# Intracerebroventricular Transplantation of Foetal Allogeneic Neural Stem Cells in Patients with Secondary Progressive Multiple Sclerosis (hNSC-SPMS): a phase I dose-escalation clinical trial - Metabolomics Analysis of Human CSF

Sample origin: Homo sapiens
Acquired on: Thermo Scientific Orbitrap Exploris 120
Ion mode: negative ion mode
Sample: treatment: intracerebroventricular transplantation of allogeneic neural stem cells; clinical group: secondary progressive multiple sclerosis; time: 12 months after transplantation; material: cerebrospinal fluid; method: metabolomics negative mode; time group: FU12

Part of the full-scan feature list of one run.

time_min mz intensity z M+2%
2.73 672.1491 1.5e5 1 -
2.73 403.3248 1.5e5 - -
2.73 875.4932 1.4e5 - -
2.73 536.3808 1.3e5 - -
2.73 720.1496 1.1e5 - -
2.73 884.1123 9.7e4 - -
2.73 135.8948 7.5e4 - -
2.73 433.1027 6.9e4 - -
2.73 393.2960 6.7e4 - -
2.74 303.2330 7.2e5 1 -
2.74 463.3277 3.9e5 - -
2.74 439.2834 2.2e5 - -
2.74 701.5942 2.1e5 1 -
2.74 449.3118 1.7e5 - -
2.74 341.1740 9.9e4 - -
2.74 657.1024 9.4e4 - -
2.74 275.0544 8.5e4 - -
2.74 585.5287 7.4e4 - -
2.74 224.8036 7.0e4 - -
2.74 587.3392 7.0e4 - -
2.74 207.1058 6.4e4 - -
2.74 65.0145 5.6e5 - -
2.74 323.1895 2.0e5 - -
2.74 785.0532 1.6e5 1 92
2.74 309.2048 1.5e5 - -
2.75 241.0389 1.0e5 - -
2.75 372.2941 8.3e4 - -
2.75 951.1247 2.9e5 - -
2.75 412.3432 2.0e5 - -
2.75 613.0758 1.1e5 - -
2.75 955.1215 1.0e5 - -
2.75 879.1916 7.9e4 - -
2.75 660.0273 6.5e4 - -
2.76 896.1837 9.0e5 1 -
2.76 748.1346 5.4e5 1 -
2.76 899.1834 3.8e5 1 -
2.76 875.1608 2.7e5 - -
2.76 599.0605 2.5e5 1 -
2.76 248.5817 1.7e5 - -
2.76 686.1158 1.4e5 - -
2.76 721.1465 1.2e5 1 -
2.76 797.1270 1.2e5 1 96
2.76 739.1026 1.1e5 - -
2.76 834.1901 1.2e6 - -
2.76 725.0871 1.9e5 1 -
2.76 685.1154 1.6e5 - -
2.76 315.0819 9.8e4 - -
2.77 597.0811 1.2e6 1 35
2.77 633.0576 9.0e5 1 86
2.77 660.0767 1.5e5 - -
2.77 584.0785 1.1e6 1 27
2.77 561.0533 6.0e5 - -
2.77 898.1830 5.1e5 - -
2.77 298.0464 3.2e5 - -
2.77 136.8631 2.5e5 - -
2.77 167.0201 1.6e5 - -
2.77 954.1235 1.6e5 - -
2.77 298.1564 1.0e5 - -
2.77 168.9894 8.2e4 - -
2.77 891.2308 7.0e4 - -
2.78 91.0221 1.2e6 - -
2.78 314.0775 1.0e6 - -
2.78 868.1873 7.9e5 - -
2.78 451.0577 3.9e5 - -
2.78 879.2149 3.8e5 1 -
2.78 820.1377 2.7e5 - -
2.78 669.1202 1.6e5 - -
2.78 564.0887 1.1e5 - -
2.78 729.0865 1.0e5 - -
2.78 523.0622 1.2e6 1 26
2.78 302.9850 6.2e5 - -
2.78 595.1019 5.5e5 1 39
2.78 655.0501 5.1e5 - -
2.78 493.0692 4.8e5 - -
2.78 583.1197 3.3e5 - -
2.78 819.1369 2.7e5 - -
2.78 895.2068 1.8e5 - -
2.78 952.1252 2.4e5 - -
2.79 885.5498 1.9e5 - -
2.79 216.8538 8.6e5 - -
2.79 449.0435 5.9e5 - -
2.79 565.1640 3.3e5 - -
2.79 136.8630 2.2e5 - -
2.80 575.1089 1.3e6 1 -
2.80 595.1193 1.3e6 - -
2.80 683.1724 1.1e6 - -
2.80 543.1192 8.7e5 1 -
2.80 580.0526 6.2e5 - -
2.80 550.1275 5.2e5 - -
2.80 529.1038 3.6e5 - -
2.80 685.1705 2.8e5 - -
2.80 546.1322 2.4e5 - -
2.80 551.1481 9.9e5 1 26
2.80 579.0524 9.7e5 - -
2.80 836.1873 8.3e5 1 -
2.80 449.0978 4.4e5 - -
2.80 417.0711 2.8e5 - -
2.81 445.0844 8.1e5 - -
2.81 549.1320 4.9e5 - -
2.81 103.0037 2.7e5 - -
2.81 117.9311 2.5e5 - -
2.81 446.0848 4.0e5 - -
2.82 734.0953 1.3e6 1 -
2.82 136.8917 8.5e5 - -
2.82 447.0810 2.5e5 - -
2.82 135.9710 2.5e5 - -
2.82 396.3481 2.2e5 - -
2.82 135.8948 3.2e5 - -
2.82 372.1197 2.3e5 - -
2.82 166.9937 1.9e5 - -
2.82 372.2756 1.4e6 1 -
2.82 467.2866 1.0e6 1 -
2.82 750.5442 4.6e5 1 -
2.82 453.2708 4.4e5 - -
2.82 593.3733 3.8e5 - -
2.82 844.6072 3.8e5 - -
2.82 732.0669 3.5e5 1 -
2.82 443.2420 3.3e5 - -
2.82 742.5398 3.2e5 - -
2.82 716.5233 3.1e5 - -
2.82 599.0607 2.6e5 - -
2.82 587.3393 2.6e5 - -
2.82 407.2656 2.6e5 - -
2.82 792.5759 1.8e5 - -
2.82 744.5545 1.8e5 - -
2.82 520.3933 1.8e5 - -
2.82 803.1598 1.6e5 - -
2.82 898.2066 1.6e5 - -
2.82 392.3094 1.1e5 - -
2.83 835.1875 9.9e5 - -
2.83 255.2330 8.8e5 1 -
2.83 533.3516 5.1e5 - -
2.83 283.2643 4.6e5 - -
2.83 473.3851 3.7e5 - -
2.83 613.5413 3.0e5 - -
2.83 778.5761 2.6e5 - -
2.83 701.5938 1.5e5 - -
2.83 118.9183 1.3e5 - -
2.83 163.0397 1.2e5 - -
2.83 155.0017 2.0e5 - -
2.83 465.3070 1.8e5 - -
2.83 417.3219 1.7e5 - -
2.83 305.1975 1.0e5 - -
2.84 872.1841 1.1e6 - -
2.84 519.3907 6.4e5 - -
2.84 953.1236 3.4e5 - -
2.84 441.2632 2.2e5 - -
2.84 221.1214 2.2e5 - -
2.84 955.1218 1.9e5 - -
2.84 749.0768 1.8e5 1 -
2.84 596.1024 1.7e5 - -
2.84 886.5525 1.2e5 - -
2.84 375.0424 1.1e5 - -
2.84 659.0270 1.4e6 1 41
2.84 785.0534 6.9e5 1 91
2.84 391.3059 3.1e5 - -
2.84 753.6251 2.8e5 1 -
2.84 809.0436 1.4e5 - -
2.84 340.2032 1.3e5 - -
2.84 121.0295 9.3e4 - -
2.85 423.0741 1.7e5 - -
2.85 132.8679 1.3e6 - -
2.85 613.0759 4.8e5 - -
2.85 537.0779 2.6e5 - -
2.85 891.2309 2.5e5 - -
2.85 538.0787 2.1e5 - -
2.85 817.1578 1.7e5 - -
2.85 615.0738 1.7e5 - -
2.86 92.0214 7.4e5 - -
2.86 141.0170 6.8e5 - -
2.86 136.8631 5.4e5 - -
2.86 93.0013 4.9e5 - -
2.86 160.9375 2.4e5 - -
2.87 315.0580 1.4e6 - -
2.87 317.0723 1.4e6 - -
2.87 225.0619 9.9e5 - -
2.87 227.0218 8.8e5 - -
2.87 118.9328 8.3e5 - -
2.87 241.2173 8.2e5 - -
2.87 74.9900 5.5e5 - -
2.87 300.0258 4.9e5 - -
2.87 597.0811 4.5e5 - -
2.87 99.9258 4.4e5 - -
2.87 723.1079 3.7e5 - -
2.87 150.0092 3.3e5 - -
2.87 127.0013 3.0e5 - -
2.87 595.1564 2.9e5 - -
2.87 312.1722 2.6e5 - -
2.87 241.0392 1.2e6 - -
2.87 523.0796 7.9e5 - -
2.87 285.0652 7.4e5 - -
2.87 359.0839 6.9e5 - -
2.87 857.0931 6.7e5 - -
2.87 595.1021 4.0e5 - -
2.87 275.0543 3.1e5 - -
2.87 584.0788 2.4e5 - -
2.87 301.0232 4.2e5 - -
2.87 201.9573 1.7e5 - -
2.88 522.0828 1.3e6 - -
2.88 704.3414 1.1e6 - -
2.88 703.3409 1.1e6 - -
2.88 504.1215 8.0e5 1 -
2.88 821.1161 3.1e5 - -
2.88 724.1082 2.8e5 - -
2.88 159.9424 2.2e5 - -
2.88 671.1538 1.3e6 - -
2.88 611.1328 8.8e5 1 -
2.88 551.1480 5.8e5 - -
2.88 858.0939 5.4e5 - -
2.88 631.0964 3.2e5 - -
2.89 859.0911 6.5e5 - -
2.89 367.2617 2.8e5 - -
2.89 114.9493 2.6e5 - -
2.90 731.0664 5.9e5 1 51
2.90 88.0040 2.6e5 - -
2.90 285.0832 1.8e5 - -
2.90 159.0663 1.2e5 - -
2.90 519.3906 7.3e5 - -
2.90 89.0244 5.9e5 - -
2.90 593.3731 3.3e5 - -
2.90 465.3073 2.6e5 - -
2.90 149.0609 2.0e5 - -
2.90 129.0557 1.9e5 - -
2.90 387.0970 1.6e5 - -
2.90 227.2017 1.3e5 - -
2.90 700.5285 1.2e5 - -
2.90 115.0401 1.0e5 - -
2.91 427.2001 3.6e5 - -
2.91 778.5765 3.3e5 - -
2.91 716.5236 2.8e5 - -
2.91 617.4823 1.8e5 1 -
2.91 253.2173 5.3e5 - -
2.91 845.6150 3.1e5 1 -
2.91 557.4786 1.8e5 - -
2.91 551.3625 1.6e5 - -
2.91 163.0401 1.6e5 - -
2.91 326.1877 1.5e5 - -
2.91 281.2486 1.5e5 - -
2.91 768.5542 1.4e5 - -
2.91 702.5064 1.4e5 - -
2.91 467.2866 1.1e6 1 -
2.91 473.3850 7.4e5 1 -
2.91 533.3519 7.3e5 1 -
2.91 701.5215 6.7e5 1 -
2.91 750.5442 6.0e5 1 -
2.91 627.5206 5.8e5 - -
2.91 742.5394 5.7e5 1 -
2.91 407.2657 4.7e5 - -
2.91 613.5414 4.5e5 1 -
2.91 776.5597 2.6e5 1 -
2.91 701.5939 2.5e5 1 -
2.91 804.6649 1.8e5 - -
2.91 641.5725 1.1e5 - -
2.91 405.2859 1.1e5 - -
2.91 804.5728 9.8e4 - -
2.91 299.2590 6.9e4 - -
2.92 283.2643 5.8e5 1 -
2.92 585.5102 3.6e5 1 -
2.92 449.2578 3.2e5 - -
2.92 744.5548 2.5e5 - -
2.92 779.5786 1.6e5 - -
2.92 171.1027 1.2e5 - -
2.92 279.2330 1.3e6 1 -
2.92 893.1561 1.2e6 1 70
2.92 609.5100 6.9e5 - -
2.92 587.3393 3.1e5 - -
2.92 299.0987 3.0e5 - -
2.92 537.0779 2.6e5 - -
2.92 118.9183 2.1e5 - -
2.92 538.0783 1.6e5 - -
2.92 103.0401 1.5e5 - -
2.92 589.3358 1.4e5 - -
2.92 611.3292 1.4e5 - -
2.92 785.6703 1.4e5 - -
2.92 717.5271 1.3e5 - -
2.92 298.1564 1.1e5 - -
2.92 875.1447 9.2e4 - -
2.92 121.0295 8.0e4 - -
2.93 134.8647 6.9e5 - -
2.93 431.0328 2.7e5 - -
2.93 305.2485 2.7e5 - -
2.93 715.6095 1.9e5 - -
2.93 441.2629 1.9e5 - -
2.93 614.0762 1.5e5 - -
2.93 445.2394 1.5e5 - -
2.93 240.0771 9.9e4 - -
2.93 143.0350 9.6e4 - -
2.93 965.1956 7.5e4 - -
2.93 371.0659 1.1e6 1 16
2.93 748.1474 8.8e5 1 55
2.93 132.8678 8.6e5 - -
2.93 141.0169 5.2e5 - -
2.93 536.3808 2.0e5 - -
2.93 956.1515 1.6e5 - -
2.93 739.1023 1.4e5 - -
2.93 293.1793 1.3e5 - -
2.93 881.0829 1.3e5 - -
2.93 375.0246 9.6e4 - -
2.93 390.0756 8.4e4 - -
2.93 115.0037 7.3e4 - -
2.93 172.9579 7.2e4 - -
2.94 136.8917 8.7e5 - -
2.94 931.1308 5.5e5 1 -
2.94 575.1057 3.1e5 1 -
2.94 236.0962 2.1e5 - -
2.94 275.0544 1.9e5 - -
2.94 477.0747 1.5e5 - -
2.94 132.9002 1.5e5 - -
2.94 649.1071 1.4e5 - -
2.94 299.0809 1.4e5 - -
2.94 663.1047 1.4e5 - -
2.94 917.0599 1.2e5 - -
2.94 309.1742 1.0e5 - -
2.94 327.2541 1.0e5 - -
2.94 225.0320 9.9e4 - -
2.94 277.0513 9.4e4 - -
2.94 820.5625 8.8e4 1 -
2.94 629.0988 7.9e4 - -
2.94 525.1307 6.9e4 - -
2.94 816.5761 6.2e5 1 -
2.94 524.1118 4.3e5 1 -
2.94 135.8948 2.5e5 - -
2.94 101.0244 2.3e5 - -
2.94 127.0013 2.2e5 - -
2.94 82.9542 2.0e5 - -
2.94 103.0037 1.5e5 - -
2.94 883.0824 1.1e5 - -
2.94 312.0987 9.8e4 - -
2.94 126.9359 8.9e4 - -
2.94 137.8918 8.5e4 - -
2.94 599.1312 8.4e4 - -
2.94 418.3253 7.3e4 - -
2.94 485.2709 6.5e4 - -
2.95 155.0018 3.8e5 - -
2.95 417.3406 3.5e5 1 -
2.95 136.8632 3.0e5 - -
2.95 501.0862 2.9e5 1 -
2.95 166.9937 2.4e5 - -
2.95 423.0741 2.1e5 - -
2.95 341.1740 1.7e5 - -
2.95 830.5917 1.4e5 - -
2.95 957.1516 1.4e5 1 -
2.95 403.3248 1.2e5 - -
2.95 919.0584 9.8e4 - -
2.95 819.5507 9.1e4 - -
2.95 869.6109 7.6e4 - -
2.95 110.9758 7.2e4 - -
2.95 285.0652 7.2e4 - -
2.95 226.0286 7.0e4 - -
2.95 929.1327 5.7e5 1 -
2.95 792.5759 2.6e5 1 -
2.95 655.1229 2.2e5 1 -
2.95 161.0455 2.2e5 - -
2.95 180.0336 1.4e5 - -
2.95 819.5948 1.1e5 - -
2.95 214.8594 1.0e5 - -
2.95 523.0619 1.0e5 - -
2.95 66.0098 9.9e4 - -
2.95 392.3176 8.4e4 - -
2.95 366.2219 7.9e4 - -
2.95 361.2593 6.7e4 - -
2.96 875.4934 1.2e5 - -
2.96 248.5817 1.0e5 - -
2.96 793.5353 1.0e5 - -
2.96 599.0784 7.9e4 - -
2.96 685.1154 1.2e6 1 -
2.96 811.1422 8.3e5 1 81
2.96 731.0665 6.0e5 1 42
2.96 859.0907 6.0e5 1 31
2.96 821.1164 5.5e5 1 61
2.96 857.0929 5.3e5 1 -
2.96 803.1063 4.9e5 1 59
2.96 595.1016 4.7e5 1 34
2.96 844.6075 3.3e5 - -
2.96 802.5603 2.9e5 - -
2.96 597.0813 2.6e5 - -
2.96 392.3095 2.2e5 - -
2.96 631.0785 1.6e5 1 -
2.96 723.1068 1.5e5 1 54
2.96 519.1036 1.4e5 - -
2.96 505.0513 1.1e5 - -
2.96 594.3757 8.7e4 - -
2.96 298.0510 8.0e4 - -
2.96 171.1391 7.7e4 - -
2.96 161.9136 7.4e4 - -
2.96 511.1083 1.0e6 1 50
2.96 535.1530 6.0e5 1 16
2.96 688.1130 2.2e5 1 -
2.96 838.1610 2.1e5 1 46
2.96 377.2903 2.0e5 - -
2.96 842.5913 1.6e5 - -
2.96 884.1124 1.5e5 1 -
2.96 831.5954 1.1e5 - -
2.96 515.1023 1.1e5 - -
2.96 140.9861 1.0e5 - -
2.96 329.2883 9.8e4 - -
2.96 225.0077 9.3e4 - -
2.96 850.4906 8.6e4 - -
2.96 775.1652 7.7e4 - -
2.96 424.0739 6.8e4 - -
